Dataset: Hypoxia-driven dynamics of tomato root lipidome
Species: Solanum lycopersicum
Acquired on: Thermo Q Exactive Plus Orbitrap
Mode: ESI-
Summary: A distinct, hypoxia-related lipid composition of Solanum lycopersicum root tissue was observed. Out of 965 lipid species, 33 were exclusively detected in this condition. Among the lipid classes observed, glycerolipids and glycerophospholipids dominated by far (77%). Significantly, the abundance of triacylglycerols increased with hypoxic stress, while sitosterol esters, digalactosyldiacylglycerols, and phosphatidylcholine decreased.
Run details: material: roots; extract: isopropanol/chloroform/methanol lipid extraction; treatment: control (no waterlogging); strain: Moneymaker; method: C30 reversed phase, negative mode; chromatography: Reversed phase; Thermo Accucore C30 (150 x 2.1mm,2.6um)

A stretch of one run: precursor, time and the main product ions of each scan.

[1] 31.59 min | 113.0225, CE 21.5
mz,intensity
68.9943,100

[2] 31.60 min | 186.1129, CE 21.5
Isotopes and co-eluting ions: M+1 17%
mz,intensity
99.9243,2
112.9843,4
125.0959,46
142.8973,12
148.8638,3
158.8919,18
169.0854,3
186.1128,100

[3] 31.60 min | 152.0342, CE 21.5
mz,intensity
56.0433,2
57.0389,2
67.0170,2
68.9350,43
68.9392,9
108.0440,3
122.0360,4
130.8684,2
152.0343,100

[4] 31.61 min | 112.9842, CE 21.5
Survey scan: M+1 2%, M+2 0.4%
mz,intensity
68.9943,100
112.9843,10

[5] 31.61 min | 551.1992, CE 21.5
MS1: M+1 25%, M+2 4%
mz,intensity
68.9943,10
112.9843,100

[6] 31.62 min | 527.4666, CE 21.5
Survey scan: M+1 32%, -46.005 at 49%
mz,intensity
91.0204,3
112.9843,5
115.9195,3
116.9274,4
197.9225,2
199.8503,6
212.9103,14
215.9346,4
241.8157,2
241.9135,17
281.8540,2
325.8437,3
435.4189,2
527.4666,100

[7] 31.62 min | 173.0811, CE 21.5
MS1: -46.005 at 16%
mz,intensity
59.0123,10
69.0335,3
76.9575,3
78.9530,7
99.9242,3
111.0802,49
112.9842,13
127.0412,3
127.1114,8
129.0908,5
129.8785,3
155.8868,3
156.8936,3
173.0810,100

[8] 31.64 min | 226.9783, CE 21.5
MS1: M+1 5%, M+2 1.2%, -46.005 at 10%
mz,intensity
68.9943,8
112.9843,100

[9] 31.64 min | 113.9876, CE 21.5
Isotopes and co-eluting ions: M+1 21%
mz,intensity
57.0330,4
59.0486,4
68.9943,100
69.9976,86
97.9297,3
113.9877,21

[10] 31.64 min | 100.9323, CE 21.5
mz,intensity
99.9244,44
100.9245,75
100.9322,100
100.9447,47
100.9660,3

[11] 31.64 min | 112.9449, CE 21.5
mz,intensity
59.0487,2
68.9943,100

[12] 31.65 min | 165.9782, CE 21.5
mz,intensity
53.9934,1
57.9744,1
73.0812,1
122.0314,2
165.9781,100

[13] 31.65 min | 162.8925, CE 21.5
mz,intensity
84.0409,1
91.0208,1
118.9916,8
119.0126,2
119.0492,5
162.8926,100

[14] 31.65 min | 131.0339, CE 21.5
mz,intensity
52.9993,10
58.0395,10
59.0121,10
61.9532,11
68.8964,11
75.9561,11
85.0644,28
87.0437,100
99.9245,24
113.9247,36
131.0333,40

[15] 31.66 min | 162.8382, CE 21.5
mz,intensity
71.0413,3
71.0462,8
71.0496,6
71.0529,3
89.9149,3
90.9103,2
91.0209,3
92.8583,2
118.9913,13
119.0490,6
162.8383,100

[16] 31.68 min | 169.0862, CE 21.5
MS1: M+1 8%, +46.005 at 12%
mz,intensity
65.9940,4
71.0488,10
83.0488,4
97.0643,12
125.0596,12
125.0960,100
169.0859,46

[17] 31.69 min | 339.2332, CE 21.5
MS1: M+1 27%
mz,intensity
163.1116,3
339.2332,100

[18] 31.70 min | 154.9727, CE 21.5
mz,intensity
58.9899,11
60.9857,31
68.9943,21
70.9890,2
70.9933,2
111.0440,3
111.0800,2
112.9843,100
154.9727,4

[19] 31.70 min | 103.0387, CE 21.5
mz,intensity
57.0331,100
59.0488,30
99.1047,5
100.9248,6
103.0385,23

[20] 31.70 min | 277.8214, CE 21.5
mz,intensity
61.9868,4
73.9498,4
112.9841,8
139.9719,3
183.8338,100
187.9608,4
277.8212,98

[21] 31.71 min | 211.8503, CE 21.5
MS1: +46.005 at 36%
mz,intensity
118.9228,5
176.8805,2
179.8585,100
180.8585,46
211.8485,16

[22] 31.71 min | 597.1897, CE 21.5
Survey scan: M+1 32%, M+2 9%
mz,intensity
91.0209,9
99.9240,5
100.9322,14
108.1068,5
112.9840,10
115.9195,47
158.9745,100
205.9713,5
232.8919,5
309.9013,18
310.9022,10
329.2466,5
505.5040,6

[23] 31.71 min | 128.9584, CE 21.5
mz,intensity
53.9088,15
71.0400,22
71.0463,59
71.0500,40
72.9700,17
84.9638,16
85.0281,100
99.9241,18
113.9031,16

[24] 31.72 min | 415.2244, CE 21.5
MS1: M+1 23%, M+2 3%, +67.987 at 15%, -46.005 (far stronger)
mz,intensity
134.9567,39
212.9108,100
241.0465,37
338.7177,35

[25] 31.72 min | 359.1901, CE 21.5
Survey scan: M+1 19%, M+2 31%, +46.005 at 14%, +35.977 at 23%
mz,intensity
50.9052,20
55.9499,22
112.9844,71
173.9742,22
190.0779,19
197.2014,20
233.1660,100
258.7612,21
295.1815,33

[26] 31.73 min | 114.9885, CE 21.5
mz,intensity
61.9213,3
68.9943,100
71.0122,8
71.0486,3
97.9299,8
99.9243,42
105.0761,3
114.9886,8

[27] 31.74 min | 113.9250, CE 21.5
mz,intensity
57.0331,3
59.0487,6
68.9943,100
69.9976,92
97.9300,2
113.9250,16

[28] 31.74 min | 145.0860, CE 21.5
mz,intensity
71.0425,6
71.0475,4
71.0507,4
83.0487,17
99.0800,8
99.9244,6
100.9322,39
101.0595,17
101.9324,4
115.9194,100
116.9194,11
116.9271,4
145.0862,14

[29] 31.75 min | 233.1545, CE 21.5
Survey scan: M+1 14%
mz,intensity
100.9246,3
112.9844,13
137.0029,2
138.9989,37
157.8838,5
158.8921,5
159.8928,6
176.9424,2
188.9418,11
200.8654,5
200.9395,14
201.8640,4
201.9401,18
233.1555,100

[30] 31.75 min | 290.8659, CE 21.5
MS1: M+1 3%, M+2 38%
mz,intensity
112.9845,3
164.8881,12
258.8758,100
290.8666,4
